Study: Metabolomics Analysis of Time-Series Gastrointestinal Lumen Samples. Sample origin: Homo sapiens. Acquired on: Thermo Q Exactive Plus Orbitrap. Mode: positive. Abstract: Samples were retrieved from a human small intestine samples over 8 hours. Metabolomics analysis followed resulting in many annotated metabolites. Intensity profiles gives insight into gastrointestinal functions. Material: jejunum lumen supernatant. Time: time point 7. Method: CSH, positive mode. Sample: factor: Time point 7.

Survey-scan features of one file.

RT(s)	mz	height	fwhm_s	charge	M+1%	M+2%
96	291.2330	1.4e5	5	-	-	-
96	722.5073	1.2e5	2	-	-	-
96	336.2909	1.1e5	5	-	-	-
96	130.8406	1.0e5	4	-	-	-
96	130.5868	5.9e5	4	-	-	-
96	612.3271	4.6e5	4	1	32	-
96	130.5899	3.6e5	4	-	-	-
96	560.3133	3.2e5	3	1	35	-
96	1065.6907	2.3e5	2	1	66	-
96	214.0713	2.0e5	28	-	-	-
96	130.8376	1.6e5	4	-	-	-
96	522.5700	1.5e5	2	-	-	-
96	380.2600	1.3e5	2	-	-	-
96	522.1330	1.1e5	4	-	-	-
97	634.4548	5.8e5	4	1	38	7
97	386.3099	2.5e5	3	-	-	-
97	678.4814	2.1e5	4	1	39	-
97	243.2440	9.6e4	2	-	-	-
97	142.1596	1.3e5	2	-	-	-
97	411.3234	1.2e5	5	-	-	-
97	522.5807	1.1e5	4	-	-	-
97	410.3642	9.6e4	3	-	-	-
97	574.4334	1.7e5	3	-	-	-
97	507.3312	1.7e5	3	-	-	-
97	396.3487	1.2e5	2	-	-	-
98	183.1023	2.6e5	3	-	-	-
98	548.3732	2.6e5	3	1	22	-
98	391.2258	2.0e5	4	-	-	-
98	165.0917	1.8e5	4	-	-	-
98	125.5915	1.3e5	3	-	-	-
98	159.0273	1.2e5	11	-	-	-
98	514.4121	1.2e5	2	-	-	-
98	347.1997	1.2e5	3	-	-	-
98	441.3223	5.9e5	3	1	29	-
98	271.1551	5.9e5	3	-	-	-
98	463.3047	4.6e5	4	1	38	-
98	121.0652	4.5e5	3	-	-	-
98	470.3855	3.3e5	3	1	19	-
98	384.3121	2.7e5	4	-	-	-
99	454.3909	5.3e5	3	1	25	-
99	498.4173	4.3e5	4	1	48	-
99	426.3593	4.0e5	4	1	29	-
99	528.4277	2.6e5	3	-	-	-
99	428.3384	2.0e5	3	-	-	-
99	524.2741	1.7e5	3	-	-	-
99	138.0919	1.2e5	12	-	-	-
99	246.2438	1.1e5	6	-	-	-
99	526.3161	2.3e5	9	-	-	-
99	542.4434	1.5e5	4	-	-	-
100	399.3031	1.8e5	3	-	-	-
100	168.1237	9.7e4	4	-	-	-
100	480.3463	2.0e5	3	-	-	-
101	214.0345	5.1e5	9	1	8	-
101	198.1775	2.3e5	21	-	-	-
101	125.1078	1.3e5	22	-	-	-
101	172.1338	1.3e5	3	-	-	-
101	352.2474	1.3e5	3	-	-	-
102	144.9828	2.7e5	82	-	-	-
102	214.0647	1.1e5	8	-	-	-
103	482.3626	3.6e5	4	1	27	-
103	438.2994	1.9e5	4	1	40	-
103	214.1165	1.3e5	5	-	-	-
103	198.1791	1.1e5	6	-	-	-
103	196.1620	1.5e5	6	-	-	-
104	491.2941	1.8e5	4	-	-	-
104	141.1392	1.3e5	10	-	-	-
105	197.1683	9.5e4	31	-	-	-
105	284.3324	3.4e5	3	1	23	-
105	142.0043	2.6e5	9	-	-	-
106	278.8944	1.9e5	10	-	-	-
106	346.8823	1.0e5	8	-	-	-
107	214.0365	3.4e5	6	-	-	-
107	500.3968	3.2e5	4	1	37	-
107	548.3734	3.1e5	3	1	29	-
108	590.2981	1.8e5	3	-	-	-
108	594.3103	1.7e5	3	1	19	-
108	668.3152	1.4e5	3	-	-	-
108	127.5868	4.4e5	4	-	-	-
108	600.3273	4.1e5	4	1	32	-
108	127.5898	2.9e5	4	-	-	-
108	548.3138	2.1e5	3	-	-	-
108	1041.6910	1.8e5	2	-	-	-
108	510.5675	1.3e5	4	-	-	-
108	127.8376	1.3e5	3	-	-	-
108	366.3018	1.1e5	2	-	-	-
109	402.3593	4.6e5	3	1	27	-
109	324.2909	3.7e5	3	1	22	-
109	343.3333	1.0e5	7	-	-	-
109	338.2702	9.7e4	2	-	-	-
109	304.3011	1.6e5	3	-	-	-
111	214.1513	2.6e5	3	-	-	-
111	468.3105	5.5e5	3	1	27	-
111	560.4181	1.1e5	6	1	30	-
112	214.0320	4.6e5	5	1	13	-
112	472.3652	6.0e5	6	1	30	6
112	214.1449	3.3e5	6	1	20	-
112	340.2860	1.1e5	6	-	-	-
112	412.3437	3.9e5	6	1	24	-
112	516.3912	2.7e5	5	1	26	-
113	508.3783	2.6e5	4	1	28	-
113	456.3699	2.1e5	6	1	39	-
113	357.3012	1.7e5	3	-	-	-
113	198.1966	1.3e5	15	-	-	-
113	644.4967	1.0e5	3	-	-	-
113	389.2679	9.6e4	5	-	-	-
113	536.3816	4.4e5	3	1	33	-
113	541.3370	4.0e5	3	1	32	-
113	688.5242	1.1e5	2	-	-	-
113	368.3173	9.5e4	5	1	24	-
113	411.3119	9.4e4	3	-	-	-
114	135.1021	6.3e5	10	-	-	-
114	214.0360	3.7e5	8	-	-	-
114	600.4704	1.5e5	3	1	37	-
114	326.3794	5.7e5	3	1	28	-
114	434.0186	1.1e5	5	-	-	-
115	220.9352	3.2e5	37	-	-	-
115	187.0624	2.8e5	96	-	-	-
115	556.4442	2.0e5	3	1	33	-
116	512.4176	2.8e5	3	1	29	-
116	468.3912	3.5e5	3	1	35	-
117	424.3649	3.7e5	3	1	27	-
117	152.9477	1.1e5	17	-	-	-
117	380.3385	2.6e5	3	1	28	-
117	275.2592	1.6e5	4	-	-	-
118	214.1480	5.6e5	36	-	-	-
118	530.3499	2.4e5	3	1	42	-
118	214.1129	1.9e5	9	-	-	-
118	336.3121	1.8e5	3	-	-	-
118	502.3179	1.2e5	3	1	22	-
118	252.0468	1.1e5	15	-	-	-
118	319.2857	1.1e5	3	-	-	-
118	460.8697	9.9e4	7	-	-	-
118	198.1965	1.3e5	13	-	-	-
118	158.0352	9.7e4	4	-	-	-
118	135.1021	5.8e5	4	1	10	-
118	214.1095	2.2e5	12	-	-	-
118	214.0679	1.2e5	12	-	-	-
118	398.8990	1.1e5	4	-	-	-
119	346.8822	1.3e5	10	-	-	-
119	424.8983	1.1e5	22	-	-	-
120	213.2278	1.3e5	2	-	-	-
120	462.3806	9.9e4	4	-	-	-
121	214.1061	3.2e5	23	-	-	-
123	196.1599	1.4e5	22	-	-	-
123	214.1451	3.8e5	7	-	-	-
124	198.1786	1.9e5	3	-	-	-
124	239.1496	9.6e4	15	-	-	-
125	214.0365	3.2e5	6	-	-	-
125	214.0644	1.3e5	7	-	-	-
125	413.2678	1.3e5	12	-	-	-
126	278.8943	2.2e5	22	-	-	-
126	167.0135	1.2e5	5	-	-	-
126	403.3547	1.1e5	3	-	-	-
126	140.0687	1.0e5	2	-	-	-
126	414.8701	9.5e4	8	-	-	-
127	393.2418	2.6e5	3	1	32	-
127	355.2855	2.0e5	3	-	-	-
127	439.2383	1.1e5	4	-	-	-
127	158.9647	9.6e4	19	-	-	-
127	372.3120	1.1e5	2	-	-	-
128	198.1953	1.2e5	19	-	-	-
128	214.1164	9.7e4	7	-	-	-
128	135.1021	5.8e5	2	-	-	-
128	362.9277	1.1e5	10	-	-	-
129	356.9107	2.2e5	23	-	-	-
129	196.1620	1.5e5	22	-	-	-
129	280.8912	9.8e4	4	-	-	-
130	216.9236	1.9e5	21	-	-	-
130	403.3545	1.8e5	3	-	-	-
131	300.2910	1.9e5	3	-	-	-
131	320.2575	9.8e4	13	-	-	-
132	214.0307	4.1e5	4	-	-	-
132	469.2788	1.4e5	3	-	-	-
133	139.1235	5.0e5	11	-	-	-
133	214.1061	3.2e5	19	-	-	-
133	492.3543	1.7e5	3	-	-	-
133	464.3237	1.5e5	3	1	47	-
133	196.1808	1.8e5	70	-	-	-
133	158.0352	9.8e4	16	-	-	-
133	131.0938	4.0e5	4	-	-	-
133	608.3254	2.2e5	3	-	-	-
133	131.3414	1.6e5	4	-	-	-
133	131.3446	1.1e5	3	-	-	-
133	582.4266	1.0e5	2	-	-	-
134	131.0907	6.0e5	4	-	-	-
134	1069.7218	3.9e5	2	1	62	-
134	562.3295	3.6e5	3	1	36	-
134	682.3311	1.8e5	4	1	47	-
134	676.3132	1.3e5	3	1	32	-
134	122.0969	1.0e5	25	-	-	-
134	377.2677	2.7e5	3	1	16	-
134	398.3278	2.0e5	6	-	-	-
134	604.3136	1.9e5	5	1	22	40
134	486.3805	1.1e5	4	-	-	-
135	135.1021	6.0e5	9	-	-	-
135	442.3544	1.7e5	5	1	19	-
135	178.1234	1.3e5	80	-	-	-
135	426.3596	1.0e5	5	-	-	-
136	213.2289	1.4e5	9	-	-	-
136	214.9573	1.3e5	7	-	-	-
136	370.2987	1.0e5	2	-	-	-
136	453.1555	1.6e5	3	-	-	-
137	521.1433	1.1e5	3	-	-	-
137	197.1682	1.1e5	4	-	-	-
137	504.3079	4.0e5	3	1	23	-
137	526.2900	2.9e5	3	1	27	-
137	343.3332	1.6e5	6	-	-	-
137	658.5131	1.1e5	3	-	-	-
137	196.2217	1.1e5	10	-	-	-
138	214.0307	4.1e5	2	-	-	-
138	385.1676	1.6e5	3	-	-	-
138	614.4863	1.1e5	2	-	-	-
139	360.3638	2.1e5	3	-	-	-
139	570.4599	1.6e5	3	-	-	-
140	526.4334	1.8e5	3	1	31	-
141	214.0713	2.2e5	13	-	-	-
141	403.3545	2.0e5	3	1	34	-
141	482.4069	1.7e5	3	-	-	-
141	214.1095	2.1e5	27	-	-	-
142	464.3236	1.9e5	3	1	30	-
142	196.1599	1.4e5	18	-	-	-
142	492.3548	1.4e5	3	-	-	-
142	469.2794	1.1e5	3	-	-	-
142	214.1491	5.1e5	14	-	-	-
142	214.0303	3.3e5	6	-	-	-
142	438.3806	1.3e5	4	-	-	-
143	135.1021	5.8e5	7	1	11	-
143	394.3542	1.0e5	2	-	-	-
143	550.3890	5.8e5	5	1	31	-
143	358.3692	2.4e5	3	1	27	-
143	198.1773	2.5e5	9	-	-	-
143	326.3066	2.4e5	3	1	27	-
143	196.1620	1.4e5	18	-	-	-
144	256.2644	1.4e5	4	-	-	-
144	424.8983	1.4e5	26	-	-	-
144	210.0591	1.1e5	4	-	-	-
146	626.4287	3.3e5	3	1	30	-
146	428.3751	2.8e5	4	1	22	-
146	508.3417	1.0e5	3	-	-	-
146	460.8697	9.9e4	7	-	-	-
147	135.1021	6.3e5	4	-	-	-
147	198.1967	1.3e5	30	-	-	-
147	237.0774	1.0e5	5	-	-	-
148	369.3853	3.2e5	3	-	-	-
148	270.2803	1.3e5	3	-	-	-
149	214.1449	4.3e5	4	-	-	-
149	481.3155	1.3e5	3	-	-	-
149	476.3601	1.0e5	3	-	-	-
149	398.8992	1.0e5	21	-	-	-
149	346.8821	1.5e5	26	-	-	-
149	385.3806	1.2e5	5	-	-	-
149	152.9477	1.1e5	18	-	-	-
149	504.3911	1.2e5	3	-	-	-
150	288.9232	5.6e5	33	-	-	-
150	125.1078	1.7e5	46	-	-	-
150	414.8699	1.4e5	11	-	-	-
150	393.3213	1.1e5	3	-	-	-
151	198.1775	2.8e5	5	-	-	-
151	214.0679	1.2e5	21	-	-	-
152	213.2287	1.3e5	8	-	-	-
152	214.9575	1.2e5	3	-	-	-
152	214.0644	9.5e4	6	-	-	-
153	353.2676	6.3e5	3	1	26	-
153	283.2645	1.0e5	4	-	-	-
153	388.3436	1.0e5	4	-	-	-
153	312.3635	1.3e5	4	-	-	-
153	158.0352	9.7e4	10	-	-	-
154	337.3090	2.6e5	3	1	19	-
154	131.1629	2.7e5	57	-	-	-
155	252.0468	1.5e5	22	-	-	-
156	404.2967	2.2e5	3	1	39	-
156	187.0582	1.8e5	96	-	-	-
157	139.1235	5.1e5	25	-	-	-
157	466.3312	2.5e5	5	1	25	-
157	143.1549	1.1e5	2	-	-	-
158	336.2909	1.7e5	2	-	-	-
158	412.3438	1.5e5	11	1	20	-
158	510.3937	1.2e5	4	-	-	-
158	214.1451	4.4e5	3	-	-	-
158	214.0680	1.9e5	4	-	-	-
158	456.3702	1.5e5	10	1	35	-
158	214.0606	9.9e4	3	-	-	-
159	439.3160	2.4e5	4	1	33	-
159	142.0043	2.9e5	53	-	-	-
159	270.2804	2.2e5	3	-	-	-
159	214.1166	1.2e5	4	-	-	-
160	354.3381	3.2e5	3	-	-	-
160	399.3960	2.9e5	3	1	21	-
160	376.3199	2.4e5	3	1	24	-
160	702.4972	5.4e5	3	1	54	-
160	593.2782	3.5e5	3	1	46	-
160	336.3276	1.4e5	3	-	-	-
161	695.3947	4.5e5	3	1	56	17
161	369.2417	1.5e5	3	-	-	-
162	214.1487	5.4e5	17	-	-	-
162	538.3890	1.9e5	4	1	34	-
163	672.5278	1.3e5	2	-	-	-
164	135.1020	6.4e5	2	-	-	-
164	214.9574	1.7e5	8	-	-	-
164	213.2289	1.7e5	7	-	-	-
164	357.3013	1.4e5	3	-	-	-
164	628.5022	1.4e5	3	-	-	-
164	159.0272	1.0e5	13	-	-	-
165	395.2573	1.4e5	3	-	-	-
165	547.1585	9.8e4	2	-	-	-
165	214.0362	3.7e5	5	-	-	-
165	166.0981	1.1e5	8	-	-	-
165	214.0332	5.8e5	13	1	11	-
165	214.1512	3.1e5	5	-	-	-
165	584.4755	2.4e5	3	1	31	-
166	196.1801	1.6e5	24	-	-	-
166	496.3416	1.5e5	4	-	-	-
166	540.4491	2.3e5	3	1	36	-
166	198.1963	1.2e5	18	-	-	-
167	135.1021	6.0e5	4	-	-	-
167	198.1788	1.8e5	3	-	-	-
168	414.8702	1.3e5	4	-	-	-
168	139.1235	5.4e5	7	-	-	-
168	414.3228	3.2e5	3	1	27	-
168	356.9108	2.7e5	32	-	-	-
168	496.4228	2.5e5	3	1	32	-
168	278.8944	2.2e5	32	-	-	-
168	418.3122	2.1e5	3	1	39	-
168	435.2527	2.0e5	2	-	-	-
168	252.0469	1.4e5	5	-	-	-
168	442.3546	1.0e5	2	-	-	-
169	452.3962	2.3e5	3	-	-	-
169	466.8870	9.8e4	5	-	-	-
169	362.9276	1.5e5	15	-	-	-
169	180.1602	1.3e5	60	-	-	-
169	430.9154	1.2e5	26	-	-	-
170	196.1621	1.5e5	27	-	-	-
170	198.1775	2.8e5	30	-	-	-
170	408.3702	1.7e5	3	-	-	-
170	593.2785	1.1e5	2	-	-	-
171	387.1834	2.1e5	3	-	-	-
171	523.1588	1.9e5	4	-	-	-
171	260.1523	1.1e5	4	-	-	-
171	236.1686	4.1e5	3	-	-	-
171	493.3266	3.6e5	3	1	31	-
171	516.4027	2.4e5	3	-	-	-
171	471.3447	2.0e5	3	-	-	-
171	455.1710	1.8e5	4	1	15	-
171	241.1744	1.4e5	3	-	-	-
171	308.2960	1.3e5	3	-	-	-
171	140.0688	1.1e5	2	-	-	-
171	214.1164	1.0e5	5	-	-	-
171	364.3436	1.0e5	3	-	-	-
171	196.1190	9.9e4	16	-	-	-
172	460.2711	1.4e5	43	1	23	-
172	357.3011	1.3e5	1	-	-	-
172	359.3284	1.1e5	4	-	-	-
172	302.1417	1.1e5	5	-	-	-
174	196.1810	1.7e5	13	-	-	-
174	215.1058	1.1e5	5	-	-	-
175	444.3814	3.2e5	3	1	27	-
175	266.1530	1.6e5	2	-	-	-
175	286.2388	1.2e5	2	-	-	-
175	221.1757	9.6e4	2	-	-	-
175	424.2839	6.3e5	3	1	27	-
175	244.1918	5.8e5	3	1	16	-
175	209.1546	5.2e5	3	1	14	-
175	459.4176	5.0e5	3	1	31	-
175	193.1595	4.4e5	3	1	15	-
175	227.2125	4.0e5	3	-	-	-
175	208.1706	4.0e5	3	-	-	-
175	211.1704	3.7e5	3	-	-	-
175	175.1489	3.3e5	3	-	-	-
175	173.1332	3.0e5	3	1	12	-
175	191.1437	2.9e5	3	-	-	-
175	417.3701	2.4e5	3	1	40	-
175	236.1629	2.0e5	3	-	-	-
175	266.1735	1.8e5	3	-	-	-
175	793.6297	1.6e5	2	-	-	-
175	163.1487	1.3e5	3	-	-	-
175	210.1860	1.1e5	3	-	-	-
175	445.4018	1.0e5	2	-	-	-
175	181.1594	9.5e4	2	-	-	-
175	554.1781	1.4e5	3	-	-	-
175	398.8991	1.3e5	8	-	-	-
175	143.1548	1.0e5	13	-	-	-
175	456.8582	9.5e4	2	-	-	-
176	135.1021	6.4e5	4	-	-	-
176	131.1629	3.7e5	22	-	-	-
176	284.2961	2.1e5	3	-	-	-
177	346.8822	1.5e5	10	-	-	-
177	197.1683	9.7e4	18	-	-	-
177	135.1020	5.6e5	2	-	-	-
177	139.1235	4.9e5	4	-	-	-
178	198.1785	1.4e5	3	-	-	-
179	214.1473	5.7e5	24	1	11	-
179	367.2833	3.9e5	2	1	17	-
179	456.3490	1.4e5	2	-	-	-
180	256.2283	1.3e5	2	-	-	-
180	252.0467	1.3e5	7	-	-	-
180	721.4310	1.2e5	2	-	-	-
181	288.9232	5.6e5	12	-	-	-
181	602.4653	5.0e5	2	1	40	-
181	356.9108	2.4e5	11	-	-	-
181	430.9152	2.1e5	12	-	-	-
